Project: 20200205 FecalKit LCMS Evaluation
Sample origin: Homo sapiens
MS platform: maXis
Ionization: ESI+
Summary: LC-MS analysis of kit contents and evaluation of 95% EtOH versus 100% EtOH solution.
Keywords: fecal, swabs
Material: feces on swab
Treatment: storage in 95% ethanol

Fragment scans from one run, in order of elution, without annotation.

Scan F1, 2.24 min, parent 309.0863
strong (>30%): 86.0661 139.0164 163.0177 181.0308 307.1550 307.1895
medium (5-30%): 130.0625 136.0486 182.0304 183.0352 218.0749 225.1117 294.1399 307.1051

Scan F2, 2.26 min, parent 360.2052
strong (>30%): 229.1008
medium (5-30%): 86.0667 132.0762 201.1022 213.1422 217.1143 219.1338 230.1079 231.1537 243.1235 261.1301 309.1530 358.1240 360.2046

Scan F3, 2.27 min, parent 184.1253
strong (>30%): 184.1259
medium (5-30%): 97.9405 114.1012 141.9367 156.1251 159.9488
weak (<5%): 83.0548 88.9041 95.0541 99.0110 113.9359 119.0661 128.9886 164.0294

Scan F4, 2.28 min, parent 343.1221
strong (>30%): 86.0670 343.1202
medium (5-30%): 116.0468 120.0603 136.0511 163.0197 166.0420 167.1326 185.0681 221.0944 227.1611 324.1130 324.1493 341.1560

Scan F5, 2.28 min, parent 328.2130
strong (>30%): 197.1108 215.1233 326.1675 328.2163
medium (5-30%): 86.0665 129.0810 136.0526 169.1123 185.1441 199.0926 213.1405 225.0658 285.1305 326.2032

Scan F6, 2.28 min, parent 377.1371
strong (>30%): 243.0726 377.1376
medium (5-30%): 172.0656 198.0474 244.0753
weak (<5%): 84.0504 86.0650 127.0129 156.0536 200.0666 240.1033 359.1290 375.1465 375.1745

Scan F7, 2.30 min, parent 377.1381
strong (>30%): 243.0723 377.1382
medium (5-30%): 172.0661 198.0484
weak (<5%): 86.0657 99.0151 116.0426 200.0634 216.0600 233.1497 244.0748 261.1117 359.1282 375.1508

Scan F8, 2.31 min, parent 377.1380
strong (>30%): 377.1375
medium (5-30%): 172.0683 198.0458 243.0729
weak (<5%): 99.0172 120.0579 200.0654 209.0700 216.0573 233.1456 244.0755 245.0802 359.1288 360.1363

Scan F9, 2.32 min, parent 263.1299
strong (>30%): 86.0662
medium (5-30%): 116.0434 120.0546 136.0510 150.0355 151.0081 163.0352 163.0673 169.1109 188.0989 217.1205 218.0596 221.1243 248.0759

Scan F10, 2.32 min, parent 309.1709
strong (>30%): 309.1691
medium (5-30%): 84.0500 86.0660 163.1041 205.0718 209.1108 211.1265 307.1517 307.1908
weak (<5%): 127.0099 138.0328 206.0714 209.0808 284.1779

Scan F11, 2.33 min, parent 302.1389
strong (>30%): 132.0537 159.0694 285.1106 302.1358
medium (5-30%): 86.0659 114.0286 116.0436 130.0407 170.0381 171.0550 172.0588 282.1217 286.1089 300.1122

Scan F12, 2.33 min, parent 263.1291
strong (>30%): 86.0654 263.1264
medium (5-30%): 84.0507 94.0143 111.0646 150.0380 150.1026 151.0168 161.0330 163.0665 175.0548 182.0604 218.0645 247.0951

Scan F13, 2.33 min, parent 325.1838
strong (>30%): 146.0697 180.0828 225.1069
medium (5-30%): 86.0654 101.0312 115.0573 120.0538 148.0769 148.0934 163.0636 181.0868 306.0650 307.1533 323.0993

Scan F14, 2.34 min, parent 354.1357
strong (>30%): 150.0323 152.0476 281.1193 354.1342
medium (5-30%): 120.0535 134.0376 136.0507 159.0906 163.0636 225.0746 249.0888 293.1280 310.1476 352.1313

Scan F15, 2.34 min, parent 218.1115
strong (>30%): 148.0869 218.1129
medium (5-30%): 84.9286 128.0447 149.0930 154.0586 161.0435 175.0547 176.0140 176.9841 181.0679 194.0766 194.9799 195.0096

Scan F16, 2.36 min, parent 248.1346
strong (>30%): 118.0602 202.0889 230.1212 248.1346
medium (5-30%): 85.0351 86.0645 97.9940 101.0330 102.0260 119.0621 124.0556 128.0441 142.0621 212.1102

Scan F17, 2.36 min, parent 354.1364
strong (>30%): 150.0331 310.1422 354.1377
medium (5-30%): 120.0531 130.0417 134.0345 136.0499 152.0479 163.0651 164.0691 170.0365 225.0703 281.1163 311.1503

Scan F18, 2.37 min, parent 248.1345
strong (>30%): 118.0605 248.1353
medium (5-30%): 119.0634 202.0887 230.1253 232.0944
weak (<5%): 87.0509 92.0212 103.0158 124.0597 159.0258 184.0781 212.1130 214.1080

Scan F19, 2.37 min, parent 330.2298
strong (>30%): 171.1294 173.1081 199.1251
medium (5-30%): 86.0655 110.0427 124.0521 132.0799 136.0500 172.1342 180.0811 200.1308 201.1066 231.1547 328.1496

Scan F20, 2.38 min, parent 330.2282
strong (>30%): 171.1295 173.1074 199.1278 231.1562
medium (5-30%): 86.0652 132.0775 172.1306 181.0921 200.1272 201.1035 305.1809 328.1082 328.1321 328.1577

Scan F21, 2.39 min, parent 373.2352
strong (>30%): 86.0661 132.0771 196.1265 197.1100 355.2220
medium (5-30%): 84.0132 129.0385 169.1110 203.1178 233.0272 243.0943 243.1163 309.1326 371.1488

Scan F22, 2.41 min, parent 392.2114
strong (>30%): 229.1393 392.2115
medium (5-30%): 86.0662 116.0477 120.0553 129.0769 136.0520 229.0962 230.1416 233.1114 261.1115 273.1146 390.1745 390.2179

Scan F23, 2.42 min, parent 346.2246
strong (>30%): 187.1248 215.1239
medium (5-30%): 84.0516 86.0656 101.0443 142.1002 188.1269 216.1275 239.0547 267.0513 285.0642 286.0648 344.1487 346.2228

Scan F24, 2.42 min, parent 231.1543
strong (>30%): 86.0665 231.1551
medium (5-30%): 84.0487 126.9847 158.0385 169.0692 174.2105 198.0170 207.1060
weak (<5%): 144.9901 148.9905 158.0740 198.0970 199.0236

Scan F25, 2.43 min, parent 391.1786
strong (>30%): 391.1805
medium (5-30%): 173.0518 245.1127 273.1101 291.1198
weak (<5%): 84.0518 136.0514 199.0682 227.1040 229.1376 274.1163 373.1265 389.1232 389.1656

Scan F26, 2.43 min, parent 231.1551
strong (>30%): 86.0658 231.1551
medium (5-30%): 87.0693 118.0626 130.0407 174.0333 177.0168
weak (<5%): 175.9813 185.1441 195.0412 208.1044 212.0150 216.0769 224.0518

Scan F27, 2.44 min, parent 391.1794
strong (>30%): 391.1796
medium (5-30%): 173.0514 229.1408 273.1093
weak (<5%): 86.0667 129.0780 136.0510 233.1158 245.1142 263.1270 274.1143 291.1221 389.1328 389.2009

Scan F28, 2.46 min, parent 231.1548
strong (>30%): 86.0661 231.1557
medium (5-30%): 131.0241 132.0762 135.0923 185.1451
weak (<5%): 98.9939 112.0489 133.0829 184.0901 188.0483 195.0113 212.1173 221.0989

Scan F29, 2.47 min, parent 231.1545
strong (>30%): 86.0660 231.1551
medium (5-30%): 132.0784 135.0937 185.1468 195.1184
weak (<5%): 87.0669 118.0610 136.1020 177.1070 186.1488 212.1187 213.1381 214.2012

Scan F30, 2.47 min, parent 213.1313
strong (>30%): 135.0930
medium (5-30%): 133.0768 136.0962 149.1130 177.1079 195.1193 213.1335
weak (<5%): 79.0230 139.0553 178.1115 196.1230
